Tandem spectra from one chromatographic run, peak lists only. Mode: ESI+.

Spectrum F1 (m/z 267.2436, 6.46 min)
Top, 60-100%: m/z 267.2442
High, 25-60%: m/z 85.0759
Mid, 5-25%: m/z 124.0871 / 123.0792

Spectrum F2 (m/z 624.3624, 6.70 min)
Top, 60-100%: m/z 229.1570
Mid, 5-25%: m/z 283.1310 / 423.2671
Low, 0-5%: m/z 140.8251

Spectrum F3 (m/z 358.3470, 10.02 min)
Top, 60-100%: m/z 358.3507
Mid, 5-25%: m/z 105.0703 / 117.9595 / 115.9652
Low, 0-5%: m/z 91.0548 / 106.8478 / 84.0811 / 77.0708 / 85.0045

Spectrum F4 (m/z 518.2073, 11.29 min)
Top, 60-100%: m/z 518.2084
Mid, 5-25%: m/z 89.0594 / 151.0966 / 310.1233 / 323.1189 / 282.1278 / 133.0861 / 307.2638 / 221.1202 / 456.1205

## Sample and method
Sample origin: Escherichia coli
MS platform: Orbitrap ID-X
Sample: extract: methanol pellet extraction; medium: M20; method: Orbitrap ID-X LC-MS/MS
Title: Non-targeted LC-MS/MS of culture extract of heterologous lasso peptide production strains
